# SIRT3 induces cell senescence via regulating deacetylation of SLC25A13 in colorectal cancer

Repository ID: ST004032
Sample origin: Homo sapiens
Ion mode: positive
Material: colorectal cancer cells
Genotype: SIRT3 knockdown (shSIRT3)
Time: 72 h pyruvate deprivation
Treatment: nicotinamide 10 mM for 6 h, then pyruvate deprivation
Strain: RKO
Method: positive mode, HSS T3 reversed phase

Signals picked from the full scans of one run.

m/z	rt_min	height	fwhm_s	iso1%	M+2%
190.0701	1.31	9.3e5	2	-	-
305.9474	1.31	8.4e5	3	-	-
263.0723	1.31	7.9e5	3	-	-
152.0311	1.32	4.5e6	4	-	-
271.9634	1.32	4.2e6	4	-	-
207.9973	1.32	4.1e6	4	-	-
361.0574	1.32	4.0e6	3	-	-
339.0757	1.32	3.5e6	3	-	-
399.1424	1.32	3.1e6	3	-	-
249.9817	1.32	2.6e6	4	-	-
113.0343	1.32	2.6e6	3	-	-
383.0393	1.32	2.5e6	2	-	-
296.0643	1.32	1.7e6	3	-	-
273.9605	1.32	1.6e6	4	-	-
349.9372	1.32	1.5e6	3	-	-
251.9787	1.32	1.1e6	3	-	-
149.0569	1.32	9.8e5	2	-	-
287.9373	1.32	8.4e5	5	-	-
261.0098	1.32	7.8e5	3	-	-
265.9554	1.32	6.3e5	3	-	-
431.9398	1.34	4.3e6	3	-	-
283.0174	1.34	3.7e6	8	-	-
453.9216	1.34	2.7e6	4	-	-
323.0097	1.34	2.0e6	5	-	-
269.0382	1.34	1.9e6	5	-	-
143.0331	1.34	1.8e6	7	-	-
551.8977	1.34	1.8e6	3	-	-
327.9553	1.34	1.7e6	3	-	-
387.9760	1.34	1.5e6	3	-	-
573.8796	1.34	1.4e6	4	-	-
398.8372	1.34	1.2e6	5	-	-
529.9162	1.34	1.1e6	3	-	-
447.9136	1.34	1.0e6	3	-	-
425.9305	1.34	8.6e5	3	-	-
291.0199	1.34	8.2e5	5	-	-
357.0537	1.34	6.5e5	4	-	-
475.9029	1.34	4.2e5	4	-	-
135.0799	1.34	3.5e5	5	-	-
382.8636	1.35	4.5e6	5	-	-
104.0706	1.35	3.8e6	4	-	-
278.8794	1.35	1.7e6	6	-	-
247.0565	1.35	1.6e6	5	-	-
196.9601	1.35	1.5e6	4	-	-
219.0464	1.35	1.3e6	3	-	-
116.9945	1.35	1.3e6	6	-	-
212.0420	1.35	1.1e6	6	-	-
502.8221	1.35	1.0e6	4	-	-
261.0356	1.35	9.9e5	4	-	-
360.8817	1.35	9.7e5	4	-	-
153.0750	1.35	7.8e5	3	-	-
140.0101	1.35	4.9e5	4	-	-
154.0492	1.35	4.8e5	9	-	-
335.0718	1.35	4.7e5	4	-	-
600.7978	1.35	4.1e5	3	-	-
281.2459	1.35	3.6e5	4	-	-
125.0957	1.35	3.3e5	5	-	-
112.9996	1.37	4.0e6	7	-	-
122.0705	1.37	3.3e6	5	-	-
233.0620	1.37	2.7e6	4	-	-
240.9237	1.37	2.2e6	6	-	-
155.0097	1.37	2.1e6	3	-	-
176.9915	1.37	1.8e6	4	-	-
324.0438	1.37	1.5e6	5	-	-
404.8454	1.37	1.3e6	5	-	-
100.9884	1.37	1.2e6	6	-	-
313.0278	1.37	1.2e6	7	-	-
302.0619	1.37	1.0e6	5	-	-
284.0514	1.37	9.1e5	3	-	-
98.9876	1.37	8.8e5	5	-	-
98.9871	1.37	7.8e5	5	-	-
322.8608	1.37	7.4e5	7	-	-
198.9733	1.37	6.6e5	3	-	-
402.9755	1.37	6.0e5	3	-	-
424.9573	1.37	5.6e5	5	-	-
159.0410	1.37	5.4e5	4	-	-
462.8037	1.37	4.7e5	5	-	-
314.9600	1.37	4.5e5	3	-	-
249.0357	1.37	4.5e5	3	-	-
93.0700	1.37	3.8e5	5	-	-
98.9522	1.37	3.8e5	3	-	-
195.0019	1.38	4.1e6	9	-	-
320.8638	1.38	2.9e6	4	-	-
253.0070	1.38	2.6e6	9	-	-
216.9838	1.38	2.1e6	10	-	-
87.0806	1.38	2.0e6	7	-	-
186.9993	1.38	1.8e6	6	-	-
284.8872	1.38	1.8e6	8	-	-
126.0545	1.38	1.6e6	6	-	-
200.9058	1.38	1.3e6	11	-	-
260.8611	1.38	1.3e6	21	-	-
336.9418	1.38	9.0e5	3	-	-
274.9888	1.38	8.9e5	11	-	-
360.0669	1.38	7.5e5	9	-	-
140.9941	1.38	6.9e5	9	-	-
243.0251	1.38	6.4e5	6	-	-
336.8377	1.38	5.9e5	5	-	-
346.0255	1.38	5.4e5	6	-	-
309.1275	1.38	4.4e5	4	-	-
219.0041	1.38	4.3e5	3	-	-
498.7801	1.38	4.1e5	4	-	-
285.9157	1.38	3.4e5	4	-	-
125.0593	1.38	3.4e5	7	-	-
279.1171	1.40	2.8e6	4	-	-
222.0961	1.40	2.1e6	5	-	-
189.0151	1.40	1.8e6	4	-	-
80.0498	1.40	1.3e6	11	-	-
86.0966	1.40	1.3e6	5	-	-
260.0518	1.40	1.2e6	4	-	-
101.0234	1.40	1.1e6	10	-	-
212.9525	1.40	9.2e5	3	-	-
82.0654	1.40	8.2e5	9	-	-
332.0724	1.40	5.8e5	7	-	-
364.0358	1.40	5.7e5	6	-	-
382.0486	1.40	4.7e5	7	-	-
256.9783	1.40	4.6e5	5	-	-
91.0391	1.40	4.1e5	9	-	-
82.0735	1.40	3.8e5	9	-	-
171.1007	1.40	2.8e5	5	-	-
93.0547	1.41	3.4e6	4	-	-
140.0812	1.41	2.9e6	5	-	-
252.1065	1.41	2.0e6	3	-	-
190.9707	1.41	1.6e6	3	-	-
81.0450	1.41	1.2e6	6	-	-
168.9888	1.41	1.1e6	4	-	-
365.1029	1.41	9.1e5	5	-	-
302.0362	1.41	7.1e5	3	-	-
146.0428	1.41	4.5e5	4	-	-
76.0477	1.41	4.3e5	9	-	-
131.0698	1.41	3.0e5	5	-	-
124.0389	1.43	4.3e6	5	-	-
176.1273	1.43	4.2e6	3	-	-
274.0903	1.43	3.5e6	3	-	-
138.0544	1.43	3.0e6	3	-	-
186.0752	1.43	3.0e6	3	-	-
144.0649	1.43	2.8e6	12	-	-
176.0399	1.43	2.6e6	3	-	-
292.1009	1.43	2.6e6	3	-	-
200.0519	1.43	2.6e6	3	-	-
368.0210	1.43	2.5e6	3	-	-
205.0809	1.43	2.5e6	3	-	-
117.0674	1.43	2.4e6	3	-	-
97.0284	1.43	2.4e6	9	-	-
83.0606	1.43	1.9e6	3	-	-
266.1077	1.43	1.8e6	5	-	-
194.0473	1.43	1.4e6	3	-	-
98.0601	1.43	1.4e6	101	-	-
219.0965	1.43	1.4e6	3	-	-
222.0337	1.43	1.3e6	3	-	-
141.0651	1.43	1.3e6	3	-	-
173.0912	1.43	1.2e6	3	-	-
772.0064	1.43	1.1e6	3	-	-
150.9970	1.43	1.1e6	3	-	-
192.0857	1.43	1.0e6	6	-	-
668.0228	1.43	1.0e6	3	-	-
174.0753	1.43	7.2e5	9	-	-
234.9966	1.43	6.7e5	4	-	-
160.0961	1.43	4.9e5	16	-	-
217.0672	1.44	4.2e6	3	-	-
369.0050	1.44	3.9e6	3	-	-
282.1180	1.44	3.8e6	3	-	-
160.1325	1.44	3.4e6	3	-	-
162.0753	1.44	3.1e6	4	-	-
170.0318	1.44	2.9e6	3	-	-
160.0338	1.44	2.9e6	3	-	-
242.1122	1.44	2.0e6	3	-	-
731.9888	1.44	1.5e6	3	-	-
176.0909	1.44	1.1e6	3	-	-
282.0472	1.44	1.0e6	3	-	-
189.1225	1.44	1.0e6	3	-	-
222.1114	1.44	6.0e5	3	-	-
127.0151	1.45	4.6e6	3	-	-
148.9968	1.45	3.4e6	3	-	-
170.9785	1.45	2.5e6	3	-	-
90.9768	1.45	8.0e5	10	-	-
210.9344	1.45	3.3e5	6	-	-
200.9737	1.47	3.1e6	5	-	-
101.0032	1.47	2.6e6	10	-	-
258.9320	1.47	2.2e6	4	-	-
216.9217	1.47	2.1e6	7	-	-
81.0173	1.47	9.6e5	5	-	-
320.9318	1.47	8.4e5	4	-	-
238.8613	1.47	8.0e5	11	-	-
158.9634	1.47	7.0e5	7	-	-
218.9187	1.47	6.5e5	8	-	-
260.9290	1.47	6.5e5	4	-	-
194.9658	1.47	5.0e5	3	-	-
271.2253	1.47	3.9e5	10	-	-
206.8929	1.48	2.9e6	8	-	-
202.1792	1.48	2.8e6	4	-	-
282.8429	1.48	2.1e6	12	-	-
272.7933	1.48	2.0e6	11	-	-
208.8900	1.48	2.0e6	8	-	-
146.1645	1.48	1.7e6	15	-	-
338.8042	1.48	1.5e6	12	-	-
148.9346	1.48	1.1e6	9	-	-
274.7904	1.48	1.0e6	9	-	-
324.8065	1.48	9.3e5	6	-	-
388.7099	1.48	9.0e5	8	-	-
222.8667	1.48	8.3e5	6	-	-
454.7207	1.48	8.2e5	10	-	-
390.7070	1.48	7.9e5	9	-	-
296.8197	1.48	7.1e5	10	-	-
316.8903	1.48	6.8e5	5	-	-
356.7750	1.48	6.3e5	9	-	-
201.0513	1.48	5.9e5	4	-	-
504.6265	1.48	5.0e5	6	-	-
224.8639	1.48	5.0e5	6	-	-
211.0680	1.48	4.9e5	4	-	-
298.8167	1.48	4.9e5	13	-	-
119.0849	1.48	4.8e5	13	-	-
264.8512	1.48	4.5e5	8	-	-
210.8870	1.48	4.5e5	5	-	-
380.7681	1.48	4.4e5	6	-	-
326.8036	1.48	4.3e5	7	-	-
444.6712	1.48	4.3e5	6	-	-
240.8585	1.48	3.7e5	10	-	-
562.5846	1.48	3.3e5	5	-	-
150.9317	1.48	3.1e5	5	-	-
520.0972	1.48	3.0e5	5	-	-
140.9029	1.50	4.0e6	11	-	-
258.8165	1.50	3.8e6	9	-	-
314.7777	1.50	3.7e6	10	-	-
222.8875	1.50	3.6e6	15	-	-
140.0676	1.50	3.2e6	4	-	-
162.0494	1.50	2.8e6	4	-	-
280.8458	1.50	2.8e6	13	-	-
372.7361	1.50	2.8e6	9	-	-
316.7748	1.50	2.3e6	10	-	-
374.7331	1.50	2.1e6	8	-	-
430.6945	1.50	2.1e6	8	-	-
340.8011	1.50	1.5e6	17	-	-
488.6528	1.50	1.3e6	8	-	-
398.7594	1.50	1.1e6	11	-	-
98.9188	1.50	1.1e6	16	-	-
434.6885	1.50	1.1e6	7	-	-
396.7623	1.50	1.0e6	9	-	-
220.0077	1.50	9.8e5	3	-	-
376.7777	1.50	9.1e5	10	-	-
260.8136	1.50	8.9e5	8	-	-
606.5658	1.50	8.4e5	7	-	-
448.6654	1.50	8.2e5	8	-	-
332.7486	1.50	8.1e5	6	-	-
446.6683	1.50	7.7e5	8	-	-
223.0331	1.50	7.7e5	5	-	-
322.8094	1.50	6.4e5	6	-	-
212.8380	1.50	6.2e5	10	-	-
386.7130	1.50	6.1e5	7	-	-
328.7546	1.50	6.0e5	8	-	-
604.5687	1.50	5.8e5	6	-	-
550.6045	1.50	5.8e5	6	-	-
506.6239	1.50	5.7e5	7	-	-
214.8351	1.50	5.5e5	10	-	-
154.8797	1.50	5.2e5	11	-	-
436.7330	1.50	5.1e5	15	-	-
472.6918	1.50	5.0e5	8	-	-
320.8164	1.50	4.8e5	11	-	-
780.4404	1.50	4.6e5	5	-	-
634.5866	1.50	4.6e5	4	-	-
276.8350	1.50	4.6e5	16	-	-
632.5896	1.50	4.4e5	10	-	-
486.6558	1.50	4.3e5	6	-	-
384.7618	1.50	4.0e5	6	-	-
392.7043	1.50	4.0e5	6	-	-
518.7179	1.50	3.9e5	11	-	-
564.5819	1.50	3.7e5	7	-	-
664.5245	1.50	3.7e5	5	-	-
244.8694	1.50	3.4e5	11	-	-
474.6889	1.50	3.3e5	10	-	-
666.5218	1.50	3.2e5	4	-	-
622.5401	1.50	3.2e5	5	-	-
438.7282	1.50	3.1e5	7	-	-
508.6210	1.50	3.0e5	6	-	-
128.0450	1.50	2.7e5	12	-	-
450.7099	1.50	2.6e5	9	-	-
196.8642	1.51	3.2e6	10	-	-
198.8612	1.51	2.9e6	10	-	-
312.7806	1.51	2.1e6	8	-	-
432.6915	1.51	2.0e6	7	-	-
370.7391	1.51	1.5e6	8	-	-
270.7962	1.51	1.3e6	10	-	-
490.6497	1.51	1.3e6	8	-	-
456.7178	1.51	1.3e6	10	-	-
316.8223	1.51	1.1e6	18	-	-
318.8193	1.51	1.1e6	13	-	-
200.8583	1.51	1.0e6	12	-	-
233.1121	1.51	1.0e6	7	-	-
548.6079	1.51	1.0e6	7	-	-
723.0649	1.51	9.7e5	5	-	-
492.6469	1.51	9.6e5	7	-	-
330.7516	1.51	9.5e5	9	-	-
428.6975	1.51	9.5e5	8	-	-
376.7301	1.51	9.4e5	8	-	-
514.6764	1.51	8.8e5	9	-	-
318.7719	1.51	8.8e5	8	-	-
458.7149	1.51	8.5e5	10	-	-
142.8999	1.51	6.7e5	11	-	-
608.5631	1.51	6.7e5	7	-	-
516.6731	1.51	6.5e5	7	-	-
572.6341	1.51	6.4e5	8	-	-
112.8955	1.51	6.2e5	9	-	-
342.7980	1.51	6.1e5	11	-	-
782.4381	1.51	5.7e5	7	-	-
354.7778	1.51	5.3e5	10	-	-
574.6315	1.51	4.6e5	11	-	-
334.7932	1.51	3.9e5	10	-	-
798.4121	1.51	3.8e5	3	-	-
784.4347	1.51	3.8e5	7	-	-
105.0729	1.51	3.8e5	17	-	-
156.8769	1.51	3.8e5	8	-	-
552.6017	1.51	3.8e5	3	-	-
332.7960	1.51	3.7e5	11	-	-
494.6439	1.51	3.5e5	5	-	-
334.7456	1.51	3.2e5	7	-	-
781.0221	1.51	3.1e5	4	-	-
576.6283	1.51	3.1e5	7	-	-
392.7516	1.51	2.8e5	6	-	-
470.6948	1.51	2.8e5	6	-	-
657.1197	1.52	3.9e6	7	31	9
308.0801	1.52	2.8e6	7	30	-
679.1015	1.52	2.8e6	7	24	-
258.8640	1.52	1.9e6	15	-	-
701.0832	1.52	1.7e6	5	23	-
147.1121	1.52	1.2e6	14	-	-
434.7360	1.52	9.7e5	10	-	-
433.0071	1.52	6.5e5	5	-	-
110.0711	1.52	6.4e5	11	-	-
546.6110	1.52	6.3e5	6	-	-
310.9031	1.52	5.8e5	7	-	-
402.0064	1.52	5.5e5	5	-	-
122.0808	1.52	5.2e5	16	-	-
422.0152	1.52	5.2e5	4	-	-
450.6626	1.52	4.0e5	6	-	-
414.7333	1.52	4.0e5	11	-	-
610.5606	1.52	3.8e5	3	-	-
460.7593	1.52	3.0e5	14	-	-
460.7118	1.52	2.9e5	6	-	-
436.6857	1.52	2.9e5	6	-	-
106.0263	1.52	2.7e5	6	-	-
252.9447	1.54	1.4e6	9	-	-
432.7390	1.54	5.4e5	10	-	-
330.0920	1.54	5.3e5	7	-	-
350.9211	1.54	4.1e5	16	-	-
799.0592	1.54	4.0e5	7	-	-
329.9218	1.54	2.8e5	8	-	-
262.8582	1.54	2.7e5	9	-	-
690.5476	1.54	2.7e5	7	-	-
208.9812	1.56	3.3e6	10	-	-
230.9630	1.56	2.2e6	10	-	-
156.0761	1.56	2.2e6	13	-	-
214.0134	1.56	1.9e6	4	-	-
146.0264	1.56	1.5e6	4	-	-
219.0255	1.56	6.0e5	13	-	-
512.6797	1.56	5.4e5	8	-	-
372.9028	1.56	3.6e5	11	-	-
176.9916	1.56	3.5e5	7	-	-
132.9867	1.56	3.4e5	5	-	-
217.0462	1.56	3.2e5	15	-	-
185.0315	1.56	3.1e5	10	-	-
203.2222	1.56	2.9e5	5	-	-
155.0419	1.57	5.7e5	12	-	-
390.0088	1.57	5.4e5	11	-	-
185.0412	1.57	5.3e5	13	-	-
274.8377	1.57	4.9e5	14	-	-
285.9157	1.57	4.6e5	11	-	-
128.0314	1.57	3.5e5	10	-	-
431.9934	1.58	1.2e6	10	-	-
309.2020	1.58	6.8e5	18	-	-
133.0603	1.58	5.2e5	17	-	-
551.9514	1.58	4.2e5	8	-	-
400.8039	1.58	4.1e5	15	-	-
171.0450	1.58	2.6e5	17	-	-
380.8191	1.58	2.6e5	11	-	-
374.0347	1.60	3.7e6	11	13	-
346.0458	1.60	8.3e5	14	-	-
164.0075	1.60	7.0e5	17	-	-
489.9521	1.60	5.8e5	10	-	-
491.9488	1.60	5.5e5	9	-	-
204.0550	1.60	4.3e5	17	-	-
202.9028	1.60	3.5e5	14	-	-
402.8009	1.60	3.1e5	14	-	-
163.9759	1.60	3.1e5	9	-	-
516.7209	1.60	2.8e5	12	-	-
147.0758	1.61	4.0e6	18	6	-
472.0116	1.61	1.1e6	16	-	-
185.9894	1.61	6.1e5	14	-	-
150.0131	1.61	4.7e5	14	-	-
433.9905	1.61	4.6e5	7	-	-
494.7390	1.61	3.3e5	11	-	-
438.7775	1.61	3.3e5	15	-	-
450.0296	1.63	1.3e6	23	-	-
493.9935	1.63	1.3e6	11	-	-
342.8456	1.63	1.1e6	17	-	-
134.0442	1.63	9.5e5	21	-	-
206.0543	1.63	8.7e5	16	-	-
172.9762	1.63	6.1e5	11	-	-
368.0273	1.63	5.7e5	14	-	-
178.0079	1.63	4.6e5	18	-	-
207.9713	1.63	4.3e5	11	-	-
156.0260	1.63	4.3e5	13	-	-
436.7805	1.63	3.9e5	13	-	-
